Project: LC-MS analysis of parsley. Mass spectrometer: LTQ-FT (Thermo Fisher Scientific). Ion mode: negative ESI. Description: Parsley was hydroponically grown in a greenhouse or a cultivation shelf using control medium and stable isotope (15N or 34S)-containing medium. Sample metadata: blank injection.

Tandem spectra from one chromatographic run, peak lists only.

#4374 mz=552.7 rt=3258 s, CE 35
-----
(179.9, 2261)
(221.9, 1953)
(231.0, 4839)
(358.2, 2715)
(385.3, 1541)
(396.4, 2369)
(456.0, 6162)
(458.4, 1772)
(485.0, 2751)
(488.7, 1703)
(506.0, 2998)
(507.0, 5708)
(508.9, 2004)
(512.3, 9019)
(514.2, 1176)
(516.5, 7720)
(525.2, 2761)
(530.1, 1489)
(532.2, 2128)
(535.0, 10000)
(544.3, 1444)
(552.6, 3796)
-----

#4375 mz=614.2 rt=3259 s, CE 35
-----
(260.2, 635)
(333.4, 1680)
(403.2, 1146)
(433.0, 2698)
(444.2, 1666)
(465.6, 2510)
(510.6, 1040)
(523.3, 2532)
(528.9, 2107)
(542.1, 1613)
(545.9, 2756)
(568.0, 5527)
(569.1, 1377)
(570.1, 2126)
(572.9, 3350)
(588.9, 1068)
(596.0, 10000)
(597.4, 1125)
(598.8, 1428)
(607.8, 2847)
-----

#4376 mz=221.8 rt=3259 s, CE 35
-----
(178.0, 374)
(203.9, 10000)
(204.9, 336)
(222.0, 332)
-----

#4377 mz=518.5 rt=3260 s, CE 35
-----
(217.0, 837)
(313.9, 990)
(341.4, 2483)
(382.0, 1566)
(416.8, 911)
(419.1, 1023)
(423.4, 1343)
(427.8, 3984)
(433.0, 1320)
(446.2, 2102)
(450.1, 1779)
(455.1, 1410)
(456.3, 898)
(462.1, 898)
(472.2, 10000)
(473.0, 1488)
(475.3, 1534)
(481.1, 945)
(482.2, 9629)
(490.8, 844)
(500.3, 5479)
(501.1, 1666)
-----

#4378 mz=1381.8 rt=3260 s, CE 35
-----
(1161.6, 5918)
(1372.1, 10000)
-----

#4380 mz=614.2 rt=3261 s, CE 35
-----
(309.2, 1802)
(379.3, 4099)
(503.9, 1103)
(507.1, 2183)
(522.9, 4795)
(530.0, 2274)
(535.8, 859)
(542.4, 4905)
(545.7, 6431)
(548.8, 3855)
(554.6, 3438)
(559.6, 3184)
(567.2, 8618)
(568.1, 6035)
(570.2, 10000)
(571.0, 7397)
(578.3, 7568)
(591.8, 1633)
(596.0, 9053)
(596.6, 729)
(601.9, 5229)
(613.9, 7744)
-----

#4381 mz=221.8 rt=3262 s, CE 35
-----
(177.2, 357)
(177.9, 366)
(203.8, 10000)
(205.0, 782)
(221.9, 641)
-----

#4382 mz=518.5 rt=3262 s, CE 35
-----
(164.9, 302)
(352.8, 504)
(375.7, 480)
(383.0, 713)
(421.9, 2319)
(431.0, 329)
(433.2, 1371)
(444.2, 402)
(446.2, 2073)
(450.9, 651)
(455.0, 933)
(455.9, 1316)
(470.3, 1085)
(472.2, 1581)
(479.9, 547)
(482.1, 10000)
(488.4, 547)
(496.8, 593)
(500.9, 1503)
(509.6, 606)
-----

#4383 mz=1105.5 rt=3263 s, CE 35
-----
(1064.7, 750)
(1066.2, 505)
(1073.1, 10000)
(1085.9, 3467)
-----

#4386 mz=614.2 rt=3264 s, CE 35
-----
(424.1, 1320)
(437.0, 1019)
(439.0, 2203)
(479.0, 1028)
(517.3, 2898)
(518.0, 3962)
(539.9, 2117)
(546.6, 504)
(552.5, 2076)
(555.9, 4727)
(560.9, 541)
(569.0, 2482)
(570.2, 2939)
(595.3, 3706)
(596.0, 1835)
(597.1, 10000)
(605.7, 5620)
(612.4, 1483)
-----

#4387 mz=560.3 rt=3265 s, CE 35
-----
(280.3, 1801)
(295.7, 456)
(334.1, 951)
(352.3, 1042)
(436.0, 750)
(474.3, 1240)
(476.3, 1125)
(491.8, 689)
(499.0, 1273)
(510.1, 572)
(514.3, 10000)
(515.9, 1896)
(516.7, 1431)
(524.2, 1061)
(531.5, 636)
(537.0, 1064)
(538.2, 905)
(542.1, 1033)
(543.1, 3394)
(544.1, 1816)
(550.9, 584)
(552.0, 3274)
-----

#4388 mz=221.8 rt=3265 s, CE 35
-----
(176.9, 429)
(177.9, 430)
(203.9, 10000)
(205.0, 851)
(206.3, 419)
(222.0, 877)
-----
